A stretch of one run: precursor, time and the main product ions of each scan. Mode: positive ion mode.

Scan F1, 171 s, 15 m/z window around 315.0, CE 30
257.0331;0.23,215.0226;0.23,174.0913;1.00
151.0754;0.90,105.0338;0.25,93.0371;0.22
91.0578;0.21,84.9603;0.34,81.0340;0.22
77.0424;0.22

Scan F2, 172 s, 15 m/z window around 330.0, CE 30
328.2384;0.29,303.0451;0.28,215.0229;0.33
182.0960;0.62,151.0751;0.55,98.9845;0.23
93.0372;0.49,89.0602;0.24,81.0340;1.00
69.0454;0.73

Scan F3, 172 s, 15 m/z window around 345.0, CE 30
329.3234;0.80,314.0765;0.72,268.0718;0.61
229.9874;0.41,143.0604;1.00,136.0617;0.68
93.0371;0.94,91.0579;0.69,81.0340;0.72
77.0423;0.71

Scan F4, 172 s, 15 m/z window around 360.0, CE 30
348.0292;0.83,335.9917;0.29,333.0062;0.37
174.0919;1.00,151.0755;0.59,135.0437;0.29
121.0282;0.36,81.0340;0.52,58.0660;0.28
51.9407;0.54

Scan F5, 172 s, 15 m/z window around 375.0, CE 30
253.9660;0.44,224.9285;0.38,174.0917;0.51
151.0752;1.00,105.0336;0.45,91.0579;0.47
84.9605;0.38,81.0339;0.72,70.0657;0.39
51.9408;0.48

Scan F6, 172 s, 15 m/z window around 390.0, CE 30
389.1822;0.18,286.1183;0.14,283.0818;0.16
226.8941;0.14,174.0913;0.47,167.0340;0.20
151.0751;0.69,149.0233;1.00,81.0340;0.16
71.0862;0.20

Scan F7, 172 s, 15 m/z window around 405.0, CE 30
405.0646;0.42,191.1181;0.39,189.0543;0.42
151.0751;0.92,143.0604;0.87,132.1016;1.00
121.0288;0.32,114.0918;0.28,70.0660;0.28
51.9407;0.31

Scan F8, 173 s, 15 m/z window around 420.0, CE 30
151.0752;0.11,150.0271;0.09,149.0232;0.95
127.1479;0.16,107.0495;0.12,85.1016;0.58
72.0814;0.10,71.0862;1.00,57.0706;0.48
51.9406;0.10

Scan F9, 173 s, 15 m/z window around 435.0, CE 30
433.8763;0.85,387.8683;1.00,294.1082;0.38
151.0757;0.60,107.0494;0.70,105.0335;0.63
98.9847;0.39,86.0971;0.31,72.0815;0.33
51.9408;0.38

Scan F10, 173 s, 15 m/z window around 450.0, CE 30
446.1573;0.15,445.1625;0.47,429.1364;0.19
428.1324;0.76,209.1648;0.27,171.0108;1.00
151.0757;0.30,149.0230;0.36,114.0916;0.32
70.0659;0.15

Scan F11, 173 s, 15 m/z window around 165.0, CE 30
162.0912;0.29,157.0099;0.03,145.0841;0.12
144.0807;1.00,132.9585;0.04,130.0650;0.08
117.0701;0.03,90.9482;0.04,84.9602;0.07
72.9377;0.03

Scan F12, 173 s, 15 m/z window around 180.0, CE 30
174.0913;1.00,173.0057;0.31,168.9615;0.45
159.0678;0.27,152.9666;0.51,150.9510;0.84
134.9561;0.48,132.9587;0.31,79.0218;0.44
61.0114;0.28

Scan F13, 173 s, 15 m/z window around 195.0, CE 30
194.1175;0.31,188.1068;0.29,151.0753;1.00
135.0442;0.17,95.0496;0.19,90.9482;0.16
89.0602;0.19,74.0971;0.15,72.9378;0.18
58.0659;0.17

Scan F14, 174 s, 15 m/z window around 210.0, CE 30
203.0159;0.76,202.9635;0.54,187.0199;0.47
150.9512;0.66,141.0004;0.46,130.0651;0.58
95.0496;0.79,90.9482;0.65,81.0341;1.00
72.9378;0.62

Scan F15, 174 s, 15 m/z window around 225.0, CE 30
224.9274;0.33,224.1281;1.00,200.0259;0.36
165.0547;0.39,130.0652;0.40,95.0496;0.46
93.0704;0.46,84.9603;0.32,81.0341;0.72
58.0659;0.34

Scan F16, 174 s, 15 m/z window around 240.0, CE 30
226.8937;0.41,208.8833;0.15,187.0181;0.11
174.0912;0.41,144.0808;0.12,107.0494;0.19
89.0602;0.11,84.9602;0.34,81.0341;1.00
58.0659;0.15

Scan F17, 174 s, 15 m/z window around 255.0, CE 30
229.9868;0.08,229.0166;0.04,227.0001;0.03
225.9559;0.04,211.9766;0.03,211.0051;0.06
153.0544;0.03,145.0841;0.03,144.0808;1.00
130.0651;0.05

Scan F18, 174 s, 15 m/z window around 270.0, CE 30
236.8781;0.11,226.8940;0.12,218.8684;0.34
206.0106;0.11,174.0913;0.53,151.0753;0.18
145.0841;0.69,144.0807;1.00,130.0651;0.45
51.9408;0.20

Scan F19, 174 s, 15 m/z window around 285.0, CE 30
283.2628;0.91,236.8783;0.44,220.8847;0.44
218.8684;1.00,215.0699;0.42,151.0755;0.95
144.0808;0.88,130.0651;0.72,89.0602;0.45
51.9408;0.52

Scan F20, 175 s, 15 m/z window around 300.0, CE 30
297.0050;0.15,268.9040;0.10,253.0167;0.17
236.8785;0.11,226.8937;0.14,218.8679;0.21
161.0830;0.12,151.0753;1.00,144.0806;0.26
130.0650;0.62

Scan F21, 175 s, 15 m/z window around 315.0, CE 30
219.0652;0.48,218.8686;0.16,187.0393;0.19
174.0914;1.00,160.0753;0.28,144.0808;0.35
143.0490;0.15,130.0650;0.35,93.0370;0.16
77.0422;0.15

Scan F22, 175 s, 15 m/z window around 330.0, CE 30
328.2379;0.26,219.0654;1.00,187.0391;0.39
182.0963;0.82,144.0806;0.59,143.0494;0.27
118.0865;0.27,98.9845;0.27,93.0370;0.40
69.0454;0.35

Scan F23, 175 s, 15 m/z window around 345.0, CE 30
343.1370;0.27,342.1331;1.00,329.3229;0.42
215.0699;0.28,180.1018;0.41,144.0807;0.46
136.0618;0.34,130.0651;0.33,93.0371;0.43
91.0578;0.28

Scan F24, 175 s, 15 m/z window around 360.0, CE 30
356.0583;0.08,174.0913;0.28,160.0762;0.05
145.0841;0.13,144.0806;1.00,143.0605;0.04
130.0649;0.19,105.0336;0.04,72.9378;0.05
72.0813;0.05

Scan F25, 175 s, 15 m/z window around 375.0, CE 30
359.0836;0.16,352.0266;0.08,329.0745;0.10
234.0215;0.15,145.0840;0.13,144.0807;1.00
131.0734;0.11,130.0651;0.48,107.0494;0.12
51.9408;0.10

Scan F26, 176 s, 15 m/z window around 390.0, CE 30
366.9436;0.20,226.8943;0.13,224.0140;0.12
174.0917;0.22,167.0336;0.13,149.0233;0.93
144.0806;1.00,130.0651;0.71,71.0862;0.14
51.9407;0.15

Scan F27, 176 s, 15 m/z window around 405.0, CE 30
321.8146;0.07,288.4409;0.06,223.3781;0.06
208.8831;0.08,191.1178;0.15,144.0806;1.00
130.0650;0.34,95.8240;0.07,84.9676;0.06
51.9407;0.09

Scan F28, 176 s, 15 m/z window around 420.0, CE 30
188.1068;0.13,149.0234;0.85,145.0842;0.12
144.0807;1.00,130.0651;0.58,127.1483;0.14
91.7546;0.12,85.1018;0.52,71.0861;0.85
57.0707;0.39

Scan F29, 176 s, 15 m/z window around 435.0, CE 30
433.8723;0.29,387.8693;0.27,260.9644;0.15
144.0806;1.00,130.0648;0.62,107.0498;0.18
105.0340;0.17,86.0971;0.15,70.0659;0.17
51.9407;0.17

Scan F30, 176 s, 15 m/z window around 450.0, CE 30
445.1586;0.63,435.3320;0.45,428.1341;0.82
210.1493;0.27,209.1647;0.43,182.1544;0.28
149.0233;0.33,144.0808;0.65,130.0653;0.33
100.1124;1.00

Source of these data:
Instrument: Thermo Q Exactive Orbitrap
Study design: Affinity purification of His-tagged E. coli essential enzymes and transcription factors overexpressed in E. coli, followed by LC-MS of co-purified endogenous small molecule ligands. Each bait protein was pulled down from cells grown in terrific broth, with standard mixes run for compound identification.
This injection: run type: standard; material: small molecule standard mixes; method: positive ion mode, C18 reversed phase; pulldowngroup: standards; sample source: standards (STD)
Data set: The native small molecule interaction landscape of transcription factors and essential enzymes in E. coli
